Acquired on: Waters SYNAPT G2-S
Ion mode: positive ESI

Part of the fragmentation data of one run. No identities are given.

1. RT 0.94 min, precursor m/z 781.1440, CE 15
781.1476,100  267.0483,50  534.9307,21  509.4502,20  522.6890,20  669.6664,19  507.4336,18  521.4243,18  431.1195,17  510.4558,17

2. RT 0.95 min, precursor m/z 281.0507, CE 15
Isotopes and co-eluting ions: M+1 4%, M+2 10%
178.9660,100  250.9660,97  248.9926,56  235.0395,56  256.9451,55  133.0117,53  266.9990,48  178.9617,43  248.9820,41  155.0842,41

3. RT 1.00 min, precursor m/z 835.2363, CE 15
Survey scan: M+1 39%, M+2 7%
357.0684,100  283.0485,90  281.0497,83  356.0658,75  355.0678,65  266.9973,60  221.0839,59  341.0168,52  223.0811,43  343.0129,42

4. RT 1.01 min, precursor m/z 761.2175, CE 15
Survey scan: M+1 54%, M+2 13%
281.0493,100  283.0540,93  341.0119,66  147.0657,65  283.0453,57  505.1024,54  282.0488,54  284.0488,53  281.0543,48  431.0879,44

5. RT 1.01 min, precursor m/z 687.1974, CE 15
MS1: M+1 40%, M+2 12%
343.0172,100  341.0170,78  431.0807,58  357.0698,44  342.0182,40  207.0313,35  356.0704,34  355.0688,29  345.0110,27  402.9787,24

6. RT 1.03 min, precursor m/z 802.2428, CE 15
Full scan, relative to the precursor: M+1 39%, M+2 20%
380.7318,100  207.0330,88  112.8951,86  609.1156,81  658.2716,81  469.0238,72  188.0494,68  601.1124,61  463.1892,58  624.7231,49

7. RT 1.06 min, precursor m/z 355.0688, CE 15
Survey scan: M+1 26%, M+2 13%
266.9981,100  339.1844,52  103.0736,38  250.9676,34  311.1800,31  328.9654,31  324.9851,30  278.8297,24  322.0565,23  267.0085,23

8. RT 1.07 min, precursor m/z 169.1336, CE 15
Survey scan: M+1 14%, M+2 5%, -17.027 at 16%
134.1584,100  143.0757,76  161.4459,63  169.1324,63  118.2971,50

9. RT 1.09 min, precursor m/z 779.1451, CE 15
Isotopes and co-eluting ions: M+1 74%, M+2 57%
779.1381,100  338.3033,18  240.8694,17  290.1626,16  697.8817,14  141.9126,13  389.8333,12  774.5475,12  509.4608,12  701.4559,12

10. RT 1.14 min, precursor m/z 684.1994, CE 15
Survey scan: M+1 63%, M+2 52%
341.0168,100  355.0700,39  221.0840,37  429.0858,33  207.0326,32  266.9995,25  147.0663,23  281.0502,21  430.0868,21  343.0154,18

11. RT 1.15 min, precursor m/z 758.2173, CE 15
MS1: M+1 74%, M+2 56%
281.0511,100  341.0160,43  221.0849,38  147.0646,24  282.0486,22  429.0881,19  503.1048,19  415.0361,19  355.0679,17  326.9668,13

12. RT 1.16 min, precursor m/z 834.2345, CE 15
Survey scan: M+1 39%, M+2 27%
355.0691,100  221.0831,72  281.0517,72  356.0666,55  357.0670,54  341.0190,30  267.0002,27  283.0525,20  415.0344,20  207.0303,20

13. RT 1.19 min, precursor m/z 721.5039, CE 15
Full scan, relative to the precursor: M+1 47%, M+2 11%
721.5048,100  227.1977,20  546.2712,16  354.1662,15  233.9295,14  458.2310,14  653.3857,13  244.2587,13  283.2660,13  324.8419,13

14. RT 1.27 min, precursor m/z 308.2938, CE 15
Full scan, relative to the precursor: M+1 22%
308.2921,100  241.1569,50  130.0670,42  272.1623,42  251.9661,41  142.1221,40  155.0870,39  170.1055,38  115.0542,37  242.1149,37

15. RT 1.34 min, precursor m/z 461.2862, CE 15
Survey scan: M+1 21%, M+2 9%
461.2863,100  376.2596,1

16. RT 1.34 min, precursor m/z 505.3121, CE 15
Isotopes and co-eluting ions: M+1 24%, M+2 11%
505.3117,100

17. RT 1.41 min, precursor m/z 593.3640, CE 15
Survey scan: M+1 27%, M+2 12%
593.3632,100

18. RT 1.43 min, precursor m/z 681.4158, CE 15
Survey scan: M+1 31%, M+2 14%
681.4161,100  341.0170,5  429.0885,2  207.0309,1  355.0693,1  429.0814,1  221.0817,1  400.9803,1  221.0873,1  342.0166,1

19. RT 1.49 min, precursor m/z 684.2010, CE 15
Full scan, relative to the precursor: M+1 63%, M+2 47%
341.0171,100  221.0848,54  429.0893,51  207.0329,47  266.9973,35  342.0180,34  355.0684,32  147.0661,29  400.9822,23  430.0892,19

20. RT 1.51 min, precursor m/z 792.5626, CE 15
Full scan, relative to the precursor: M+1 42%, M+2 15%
623.5036,100  604.5367,61  625.5178,57  603.5329,47  624.5142,47  792.5727,37  339.2910,34  714.8578,31  133.0857,27  133.0769,26

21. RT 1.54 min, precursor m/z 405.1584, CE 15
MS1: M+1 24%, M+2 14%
367.1911,100  405.1568,80  315.3774,31  120.9647,30  221.2148,29  130.9755,26  175.8061,26  329.1757,25  228.1096,24  241.0070,23

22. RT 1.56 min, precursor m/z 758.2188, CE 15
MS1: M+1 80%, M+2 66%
281.0512,100  341.0193,43  221.0841,38  282.0510,33  147.0649,26  207.0329,21  415.0386,19  326.9642,17  283.0491,16  429.0901,15

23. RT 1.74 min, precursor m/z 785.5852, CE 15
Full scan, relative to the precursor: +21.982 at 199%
184.0738,100  785.5851,8  185.0766,6  125.0003,6

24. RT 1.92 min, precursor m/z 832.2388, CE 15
184.0734,100  355.0705,32  281.0511,20  221.0853,12  266.9979,10  356.0727,10  207.0325,10  147.0659,10  341.0175,7  356.0659,7

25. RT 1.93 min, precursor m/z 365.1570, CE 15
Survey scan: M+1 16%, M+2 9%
365.1529,100  365.1615,31  165.0489,21  265.9931,18  309.2790,16  329.1573,16  135.1043,13  320.9537,11  172.0476,11  108.0827,9

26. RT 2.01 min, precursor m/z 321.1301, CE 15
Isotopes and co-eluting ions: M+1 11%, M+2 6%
281.0489,100  265.0124,34  305.1836,29  245.1640,26  248.9960,20  249.9937,20  321.1312,19  222.9373,17  178.1217,16  266.0222,16

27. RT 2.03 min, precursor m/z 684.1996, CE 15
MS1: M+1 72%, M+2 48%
341.0177,100  221.0841,51  429.0877,43  355.0697,37  266.9989,32  281.0479,26  342.0196,21  147.0645,19  207.0295,18  430.0886,17

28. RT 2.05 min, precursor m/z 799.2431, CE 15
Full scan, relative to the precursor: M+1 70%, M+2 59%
184.0732,100  210.0087,22  740.4683,13  617.4603,11  795.2120,8  764.5107,7  577.5225,7  213.8040,7  795.2416,6  782.5215,6

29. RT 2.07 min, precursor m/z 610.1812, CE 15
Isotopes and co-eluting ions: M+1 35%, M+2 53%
221.0847,100  266.9974,96  355.0722,87  355.0641,70  357.0670,43  356.0725,42  281.0514,40  268.0002,25  147.0646,23  282.0490,23

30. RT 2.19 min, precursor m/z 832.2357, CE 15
184.0732,100  355.0693,39  281.0519,27  221.0843,18  356.0684,13  266.9985,13  341.0187,9  357.0686,7  207.0324,7  147.0653,7

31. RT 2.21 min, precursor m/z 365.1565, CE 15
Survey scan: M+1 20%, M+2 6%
365.1608,100  326.9669,86  120.9817,54  238.2547,43  324.9871,39  270.9521,37  339.0798,36  286.2200,35  290.1713,35  131.0880,29

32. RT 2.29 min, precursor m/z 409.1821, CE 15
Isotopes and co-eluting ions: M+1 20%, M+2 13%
409.1794,100  392.3214,13  227.1468,11  131.0880,8  218.0278,7  395.3144,7  124.9993,7  239.0860,6  320.2552,6  310.1739,6

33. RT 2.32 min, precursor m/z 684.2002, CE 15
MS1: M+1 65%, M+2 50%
341.0161,100  429.0876,63  221.0849,44  342.0160,29  207.0322,28  324.9847,26  355.0646,22  266.9984,22  147.0661,22  281.0518,22

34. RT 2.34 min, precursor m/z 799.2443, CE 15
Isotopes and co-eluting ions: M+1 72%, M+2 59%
184.0735,100  124.9998,9  739.4660,9  309.7378,8  619.4561,8  635.0494,7  675.3313,6  763.9083,5  530.7128,5  615.4511,5

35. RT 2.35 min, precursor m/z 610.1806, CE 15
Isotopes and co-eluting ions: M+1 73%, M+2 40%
355.0685,100  266.9986,79  221.0839,70  356.0706,42  400.9845,38  281.0508,38  357.0625,30  147.0673,22  401.9803,19  207.0298,16

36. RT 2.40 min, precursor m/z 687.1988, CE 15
343.0155,100  341.0169,91  207.0340,66  266.9984,49  431.0816,45  221.0833,39  147.0663,37  222.0866,36  357.0683,32  429.0863,31

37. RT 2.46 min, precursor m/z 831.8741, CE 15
184.0732,100  355.0696,48  221.0840,34  281.0502,28  267.0023,15  357.0669,12  341.0141,11  207.0322,10  282.0486,9  356.0700,8

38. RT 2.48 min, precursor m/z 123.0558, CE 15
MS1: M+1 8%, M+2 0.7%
123.0554,100

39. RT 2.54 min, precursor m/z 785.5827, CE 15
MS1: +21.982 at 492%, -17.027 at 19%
184.0732,100  125.0006,13  185.0759,8  785.5736,6

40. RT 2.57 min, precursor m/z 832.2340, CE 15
184.0733,100  281.0505,42  355.0724,39  355.0639,35  221.0839,34  341.0157,20  356.0680,18  415.0362,15  832.2379,14  125.0007,13

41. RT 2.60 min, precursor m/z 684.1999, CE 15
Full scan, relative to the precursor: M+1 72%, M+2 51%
341.0162,100  221.0851,33  266.9987,33  430.0845,32  342.0182,30  429.0836,30  355.0684,26  207.0324,23  281.0505,21  147.0667,19

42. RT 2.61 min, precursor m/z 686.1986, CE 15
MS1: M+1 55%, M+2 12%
342.0159,100  341.0143,75  431.0832,61  430.0887,60  342.0245,52  343.0118,51  341.0222,47  207.0325,46  266.9972,46  355.0678,41

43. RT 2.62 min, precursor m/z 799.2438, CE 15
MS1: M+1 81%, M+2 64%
184.0726,100  184.0788,25  125.0023,24  740.4656,16  343.2119,13  796.5234,13  745.4598,13  137.1299,12  542.4865,12  165.0959,12

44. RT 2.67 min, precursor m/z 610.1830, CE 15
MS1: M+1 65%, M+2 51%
355.0694,100  266.9986,69  281.0495,41  356.0724,33  268.0012,29  221.0870,24  221.0810,22  147.0663,21  357.0662,17  281.0556,16

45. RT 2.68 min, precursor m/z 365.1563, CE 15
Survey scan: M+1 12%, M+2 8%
365.1520,100  326.9618,46  324.9890,30  344.9727,29  325.9853,27  304.2848,20  255.0778,18  201.0920,15  215.0689,14  159.0686,13

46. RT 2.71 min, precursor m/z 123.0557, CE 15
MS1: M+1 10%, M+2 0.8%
123.0590,100

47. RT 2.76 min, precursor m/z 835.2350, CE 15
184.0743,100  221.0832,33  357.0649,27  283.0470,24  356.0735,22  355.0712,21  282.0526,17  147.0666,13  356.0629,13  281.0485,13

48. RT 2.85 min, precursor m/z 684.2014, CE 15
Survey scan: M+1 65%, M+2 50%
341.0170,100  429.0883,48  342.0165,39  266.9997,39  221.0840,38  355.0706,37  343.0152,29  207.0319,29  281.0490,24  430.0861,23

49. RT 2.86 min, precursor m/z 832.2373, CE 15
355.0688,100  281.0518,65  184.0732,56  221.0842,34  147.0668,23  356.0675,23  282.0523,21  266.9977,18  341.0231,16  832.2402,13

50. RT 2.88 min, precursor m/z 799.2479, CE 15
184.0724,100  739.4636,53  368.9432,51  411.3161,49  233.1948,47  784.4088,44  500.7500,43  241.0123,38  733.4117,38  416.3551,35

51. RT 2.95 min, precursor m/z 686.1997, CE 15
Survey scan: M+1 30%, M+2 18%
341.0191,100  221.0830,75  342.0159,73  343.0144,52  222.0885,36  266.9959,33  184.0753,30  357.0654,26  430.0958,23  207.0312,22

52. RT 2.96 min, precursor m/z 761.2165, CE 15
184.0734,100  282.0506,30  281.0500,26  343.0154,21  283.0501,19  207.0326,18  284.0495,17  344.0146,15  221.0846,14  341.0171,13

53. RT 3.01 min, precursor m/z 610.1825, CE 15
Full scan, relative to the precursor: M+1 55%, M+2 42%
355.0701,100  266.9980,90  221.0844,52  281.0506,51  356.0710,30  244.0030,29  400.9803,27  357.0639,18  268.0020,18  147.0646,17

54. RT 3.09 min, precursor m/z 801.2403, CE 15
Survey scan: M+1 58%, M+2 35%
184.0733,100  124.9977,21  665.4147,18  511.4355,17  677.1732,16  283.2813,14  683.5353,14  313.2755,14  507.3966,11  785.6723,11

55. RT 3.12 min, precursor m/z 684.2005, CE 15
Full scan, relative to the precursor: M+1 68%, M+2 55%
341.0181,100  429.0875,52  221.0840,40  207.0316,37  266.9991,32  355.0689,28  342.0169,26  281.0500,18  147.0668,17  430.0860,17

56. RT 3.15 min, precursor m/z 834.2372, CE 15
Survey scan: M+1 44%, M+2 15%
281.0500,100  355.0692,89  356.0703,58  357.0672,56  184.0752,38  221.0832,34  266.9984,29  283.0486,27  282.0503,27  341.0175,23

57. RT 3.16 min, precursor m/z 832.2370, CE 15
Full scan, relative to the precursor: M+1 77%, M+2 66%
355.0682,100  281.0502,69  221.0847,51  266.9980,41  356.0706,37  184.0731,31  341.0161,27  147.0658,22  207.0333,20  282.0505,17

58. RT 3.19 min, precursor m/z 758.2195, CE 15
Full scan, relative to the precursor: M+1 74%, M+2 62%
281.0507,100  184.0739,96  341.0158,40  221.0856,28  282.0552,26  355.0699,21  207.0329,20  415.0361,17  326.9679,17  429.0871,16

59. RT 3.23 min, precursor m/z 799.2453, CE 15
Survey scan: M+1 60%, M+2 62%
184.0721,100  791.5095,23  592.2191,19  171.1143,19  185.0753,16  338.9861,16  166.0641,15  291.2334,15  303.2066,15  526.4771,14

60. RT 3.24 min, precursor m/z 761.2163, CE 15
184.0742,100  281.0511,100  282.0503,62  343.0160,40  342.0199,32  284.0455,21  207.0319,19  221.0845,19  283.0499,17  431.0810,17

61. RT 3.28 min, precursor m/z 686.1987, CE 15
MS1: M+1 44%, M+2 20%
341.0181,100  431.0879,55  266.9997,48  342.0154,48  343.0196,48  207.0309,43  686.1974,39  343.0107,36  221.0846,36  281.0526,36

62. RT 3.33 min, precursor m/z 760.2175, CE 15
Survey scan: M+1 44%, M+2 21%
184.0736,100  281.0504,91  429.0901,34  282.0507,33  342.0164,32  283.0532,30  221.0843,29  147.0677,26  222.0832,25  341.0118,22

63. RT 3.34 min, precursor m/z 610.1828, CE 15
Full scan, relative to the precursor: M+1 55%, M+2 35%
355.0678,100  266.9994,66  281.0504,45  356.0699,30  221.0849,30  282.0501,28  401.9841,20  147.0648,17  357.0639,14  267.9980,12

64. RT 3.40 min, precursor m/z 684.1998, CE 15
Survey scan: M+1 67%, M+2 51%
341.0165,100  342.0176,44  221.0840,38  429.0872,37  207.0318,32  355.0700,27  266.9969,22  281.0522,20  147.0652,18  684.1959,14

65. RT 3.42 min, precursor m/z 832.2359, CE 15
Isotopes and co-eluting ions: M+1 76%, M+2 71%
355.0685,100  281.0507,98  221.0853,61  266.9996,49  341.0188,38  207.0316,32  282.0518,24  147.0654,22  326.9652,20  356.0654,20

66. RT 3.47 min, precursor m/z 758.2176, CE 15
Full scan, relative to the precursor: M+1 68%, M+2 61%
281.0501,100  184.0735,53  341.0174,49  221.0847,33  282.0518,33  147.0660,26  326.9645,22  415.0362,22  758.2216,22  207.0328,21

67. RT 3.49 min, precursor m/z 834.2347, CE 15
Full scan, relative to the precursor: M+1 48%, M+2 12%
355.0693,100  356.0690,90  281.0516,47  282.0531,43  266.9986,37  221.0879,34  357.0631,23  221.0819,23  207.0317,23  222.0862,22

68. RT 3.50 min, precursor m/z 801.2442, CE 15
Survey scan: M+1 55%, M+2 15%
184.0725,100  298.3664,51  441.2343,48  304.8379,39  594.2310,37  239.0954,35  356.0664,33  621.4835,33  747.5472,32  775.5634,32

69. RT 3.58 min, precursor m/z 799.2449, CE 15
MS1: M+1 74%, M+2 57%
495.1022,100  725.1042,100  197.1173,95  593.2042,89  183.1163,84  526.4844,84  578.2022,84  772.6520,84  643.3374,79  782.4120,79

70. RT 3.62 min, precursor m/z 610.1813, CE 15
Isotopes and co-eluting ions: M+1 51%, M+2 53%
355.0700,100  266.9984,73  281.0521,48  221.0837,32  402.1367,28  356.0716,26  357.0647,19  268.9957,13  282.0500,12  207.0317,12

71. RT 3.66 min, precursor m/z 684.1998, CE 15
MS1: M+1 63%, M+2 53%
341.0168,100  221.0849,47  429.0879,44  207.0322,39  342.0175,38  266.9993,35  355.0685,27  281.0505,26  430.0912,21  147.0649,19

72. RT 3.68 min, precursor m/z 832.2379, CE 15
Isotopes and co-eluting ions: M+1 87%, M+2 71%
355.0700,100  281.0496,55  221.0843,33  356.0705,27  266.9981,26  341.0196,24  160.8048,23  207.0337,21  326.9650,14  429.0894,13

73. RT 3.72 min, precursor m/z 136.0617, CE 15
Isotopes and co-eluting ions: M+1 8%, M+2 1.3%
136.0618,100  119.0334,14

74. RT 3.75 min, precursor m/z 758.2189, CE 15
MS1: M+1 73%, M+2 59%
281.0511,100  341.0179,48  282.0505,24  147.0659,24  184.0749,24  326.9654,21  221.0848,20  184.0708,20  207.0344,19  758.2188,16

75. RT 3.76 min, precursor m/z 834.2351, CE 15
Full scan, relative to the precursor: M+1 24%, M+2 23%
355.0683,100  281.0507,80  221.0841,60  356.0739,45  357.0681,45  341.0158,38  147.0656,33  266.9989,24  342.0164,22  326.9666,21

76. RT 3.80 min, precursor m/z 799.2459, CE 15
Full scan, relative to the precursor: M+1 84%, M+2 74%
102.0549,100  259.8827,60  675.0834,60  408.6890,57  748.6116,54  303.3292,53  581.0237,52  129.9214,46  314.6623,42  657.8719,42

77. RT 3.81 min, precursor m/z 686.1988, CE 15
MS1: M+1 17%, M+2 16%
343.0153,100  341.0192,69  342.0169,64  357.0637,46  430.0845,46  356.0707,39  207.0334,34  355.0672,31  221.0822,26  401.9832,26

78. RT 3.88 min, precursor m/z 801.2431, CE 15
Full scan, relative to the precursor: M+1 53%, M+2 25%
461.1856,100  551.0818,89  226.0002,87  550.4888,84  109.1003,78  621.4749,78  184.0750,77  603.5280,75  610.7010,75  560.2510,73

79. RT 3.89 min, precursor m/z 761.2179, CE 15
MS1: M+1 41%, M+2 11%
281.0511,100  283.0488,48  282.0512,42  221.0833,25  149.0447,24  184.0726,23  262.1673,22  343.0113,22  147.0652,21  341.0140,19

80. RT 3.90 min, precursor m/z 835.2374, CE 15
281.0530,100  355.0684,100  221.0819,87  357.0714,82  267.0015,69  356.0742,64  357.0620,60  117.9430,57  341.0198,57  147.0657,57

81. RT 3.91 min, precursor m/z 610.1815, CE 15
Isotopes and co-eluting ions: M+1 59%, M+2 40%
355.0710,100  266.9990,84  221.0859,59  281.0484,48  281.0553,43  400.9881,36  356.0711,31  357.0621,23  326.9685,20  610.1802,19

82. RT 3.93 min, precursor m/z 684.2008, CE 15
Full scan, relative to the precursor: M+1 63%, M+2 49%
341.0180,100  221.0841,42  429.0879,41  266.9985,35  355.0709,35  207.0326,31  342.0167,31  343.0155,28  430.0945,27  281.0500,24

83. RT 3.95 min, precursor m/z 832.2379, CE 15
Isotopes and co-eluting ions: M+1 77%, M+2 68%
355.0690,100  281.0503,87  221.0839,53  341.0168,38  356.0700,34  266.9996,32  326.9657,17  832.2344,17  147.0650,16  400.9845,15

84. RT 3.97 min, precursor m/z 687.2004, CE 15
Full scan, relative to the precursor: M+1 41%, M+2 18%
341.0178,100  342.0174,96  431.0849,85  343.0187,72  357.0694,67  281.0519,60  343.0114,57  268.9978,49  266.9986,43  267.9970,43

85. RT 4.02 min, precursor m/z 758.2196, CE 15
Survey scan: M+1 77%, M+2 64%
281.0511,100  341.0171,40  282.0528,27  221.0847,25  429.0891,21  147.0663,17  355.0713,17  184.0738,17  503.1050,15  207.0317,14

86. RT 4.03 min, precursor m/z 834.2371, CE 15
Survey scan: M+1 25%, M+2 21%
356.0697,100  281.0507,88  355.0715,76  221.0838,74  357.0671,63  266.9994,40  283.0513,31  222.0838,30  147.0666,28  834.2446,28

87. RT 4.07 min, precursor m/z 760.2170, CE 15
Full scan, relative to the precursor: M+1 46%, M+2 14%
281.0496,100  542.2369,71  282.0538,48  341.0147,47  760.2148,30  342.0190,30  542.9889,29  184.0742,29  207.0324,28  221.0842,24

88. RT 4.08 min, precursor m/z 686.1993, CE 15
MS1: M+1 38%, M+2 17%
341.0165,100  343.0162,87  342.0229,71  431.0860,65  266.9952,62  221.0842,60  402.9808,58  207.0327,47  430.0860,47  355.0727,43

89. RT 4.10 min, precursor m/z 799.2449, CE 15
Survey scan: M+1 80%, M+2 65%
348.0794,100  708.2431,96  185.0773,77  610.7839,73  593.2119,71  776.0547,69  592.2034,66  281.0559,61  274.2205,51  355.0643,47

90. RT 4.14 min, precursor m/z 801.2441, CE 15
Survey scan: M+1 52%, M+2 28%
760.3541,100  539.2858,91  692.6744,85  341.3048,83  497.3954,82  698.2045,77  757.8398,75  704.2252,74  440.7193,65  238.1976,60

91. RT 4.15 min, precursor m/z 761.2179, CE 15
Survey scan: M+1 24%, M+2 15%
281.0492,100  221.0836,49  283.0479,44  282.0465,43  282.0543,38  184.0750,38  343.0120,29  342.0169,29  147.0648,25  415.0400,24

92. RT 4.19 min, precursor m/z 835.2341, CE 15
356.0722,100  355.0738,95  281.0500,86  221.0869,79  357.0601,79  835.2346,77  282.0516,60  222.0902,58  207.0312,48  358.0687,48

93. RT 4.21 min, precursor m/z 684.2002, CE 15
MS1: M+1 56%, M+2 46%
341.0176,100  221.0846,57  429.0868,45  342.0193,34  355.0689,34  281.0501,31  207.0320,28  147.0654,26  343.0146,24  267.0019,22

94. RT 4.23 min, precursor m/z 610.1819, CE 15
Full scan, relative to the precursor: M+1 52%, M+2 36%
355.0639,100  266.9988,94  356.0703,59  147.0647,55  281.0515,51  355.0730,48  221.0829,40  281.0457,35  267.9978,34  357.0659,29

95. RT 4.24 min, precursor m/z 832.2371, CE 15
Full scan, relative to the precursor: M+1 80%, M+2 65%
355.0685,100  281.0513,77  221.0842,58  266.9981,32  282.0506,27  147.0662,23  356.0680,22  341.0198,20  207.0317,19  267.9987,16

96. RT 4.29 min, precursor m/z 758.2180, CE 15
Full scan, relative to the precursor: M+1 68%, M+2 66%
281.0505,100  341.0175,44  282.0522,30  147.0659,28  221.0854,26  326.9648,17  355.0670,17  342.0175,16  283.0516,16  184.0750,14

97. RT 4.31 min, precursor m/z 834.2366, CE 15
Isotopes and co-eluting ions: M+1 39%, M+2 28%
281.0515,100  355.0665,76  221.0853,69  266.9983,52  147.0656,45  356.0660,36  357.0687,32  282.0543,30  834.2405,28  342.0184,26

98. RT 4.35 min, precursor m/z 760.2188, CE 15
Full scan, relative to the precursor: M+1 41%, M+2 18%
281.0516,100  341.0190,47  282.0515,42  147.0660,33  283.0531,22  343.0146,20  184.0719,20  342.0155,19  207.0302,18  221.0841,17

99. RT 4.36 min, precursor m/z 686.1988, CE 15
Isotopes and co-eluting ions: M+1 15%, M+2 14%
341.0160,100  343.0144,81  342.0168,75  207.0318,67  430.0871,58  147.0652,43  208.0321,37  439.1172,36  686.2004,35  222.0887,32

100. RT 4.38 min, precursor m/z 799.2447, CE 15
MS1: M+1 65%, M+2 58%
544.4664,100  758.9554,73  184.0727,69  339.0325,63  587.4073,63  699.1434,60  523.3694,58  780.3167,55  494.0608,54  572.9473,54

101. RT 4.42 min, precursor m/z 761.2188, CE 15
281.0508,100  283.0503,92  221.0838,57  282.0516,54  343.0171,36  341.0190,35  184.0732,28  326.9657,26  357.0703,23  416.0371,22

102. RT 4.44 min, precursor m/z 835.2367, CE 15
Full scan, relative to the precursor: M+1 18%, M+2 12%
357.0663,100  281.0509,76  355.0718,64  356.0684,51  221.0866,36  282.0516,31  266.9984,27  207.0314,26  223.0801,25  417.0315,24

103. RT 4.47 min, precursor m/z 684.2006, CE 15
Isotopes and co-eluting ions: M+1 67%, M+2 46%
341.0180,100  221.0834,46  429.0889,36  266.9986,35  355.0698,33  207.0323,33  281.0508,28  342.0196,28  343.0153,24  430.0874,23

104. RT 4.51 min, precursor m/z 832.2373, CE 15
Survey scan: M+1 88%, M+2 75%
355.0688,100  281.0509,68  221.0845,40  356.0707,33  357.0683,29  266.9984,25  341.0182,21  147.0652,20  282.0520,16  400.9838,13

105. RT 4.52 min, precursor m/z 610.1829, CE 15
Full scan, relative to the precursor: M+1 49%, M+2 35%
355.0688,100  281.0517,89  266.9987,77  356.0697,51  221.0821,27  221.0879,23  267.9973,21  222.0861,17  282.0548,17  610.1790,15

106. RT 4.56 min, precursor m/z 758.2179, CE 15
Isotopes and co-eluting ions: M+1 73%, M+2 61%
281.0513,100  341.0182,50  221.0841,26  147.0662,22  184.0733,20  342.0200,18  207.0319,16  503.1085,15  283.0488,14  355.0724,13

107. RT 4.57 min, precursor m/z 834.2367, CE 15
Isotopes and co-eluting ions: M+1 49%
355.0695,100  221.0850,87  281.0505,80  356.0703,62  282.0532,43  342.0219,38  267.0002,38  834.2265,31  283.0479,30  357.0674,28

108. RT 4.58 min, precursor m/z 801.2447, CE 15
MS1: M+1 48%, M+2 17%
311.2977,100  300.0694,94  592.2140,81  726.0932,73  536.9915,69  670.0334,69  783.1062,67  687.2930,65  481.1518,63  520.5039,62

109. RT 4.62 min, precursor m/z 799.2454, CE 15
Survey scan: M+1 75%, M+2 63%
184.0722,100  566.8159,70  470.2553,62  606.2544,62  741.2043,61  416.0351,59  142.0779,58  617.6788,53  250.2497,49  404.2134,49

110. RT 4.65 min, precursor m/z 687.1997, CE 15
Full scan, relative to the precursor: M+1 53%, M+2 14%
342.0181,100  341.0172,92  431.0847,70  267.0009,67  343.0184,51  147.0661,49  207.0325,49  223.0816,44  357.0651,41  281.0550,38

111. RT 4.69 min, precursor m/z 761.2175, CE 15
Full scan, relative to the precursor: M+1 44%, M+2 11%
281.0500,100  283.0475,59  147.0668,39  341.0178,37  343.0168,35  342.0184,30  282.0572,26  221.0892,23  415.0360,23  184.0724,21

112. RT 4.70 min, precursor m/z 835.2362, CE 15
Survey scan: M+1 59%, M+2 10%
357.0672,100  356.0705,95  355.0687,85  281.0479,76  266.9983,70  283.0505,66  221.0854,59  222.0837,54  147.0648,53  268.9916,38

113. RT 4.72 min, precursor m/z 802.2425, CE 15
112.8974,100  283.2259,98  184.0743,64  500.6012,62  711.4481,56  545.4312,55  638.8003,55  506.4544,53  521.4592,53  492.3283,47

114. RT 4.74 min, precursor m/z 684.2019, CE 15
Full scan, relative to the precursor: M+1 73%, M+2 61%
341.0176,100  429.0862,48  266.9995,34  221.0844,29  342.0193,28  355.0701,28  207.0336,27  430.0885,23  281.0515,18  324.9861,15

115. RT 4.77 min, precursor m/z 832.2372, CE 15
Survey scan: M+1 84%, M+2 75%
355.0695,100  281.0513,78  221.0841,42  356.0707,31  266.9990,29  341.0175,25  147.0666,23  207.0344,23  282.0503,20  357.0660,17

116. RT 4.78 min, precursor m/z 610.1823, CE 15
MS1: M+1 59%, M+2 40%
355.0712,100  221.0834,48  267.0023,41  281.0502,38  400.9841,37  266.9948,24  357.0626,19  356.0752,15  282.0533,14  268.0014,13

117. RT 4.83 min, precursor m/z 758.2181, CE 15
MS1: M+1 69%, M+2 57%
281.0503,100  341.0172,44  282.0520,32  221.0845,26  147.0666,23  326.9649,19  207.0324,19  429.0879,17  283.0474,14  355.0688,13

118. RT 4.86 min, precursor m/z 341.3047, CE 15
326.9615,100  240.2323,58  324.9853,56  326.9698,52  296.9159,39  327.9616,35  263.1433,28  137.0469,27  327.9709,23  234.1100,22
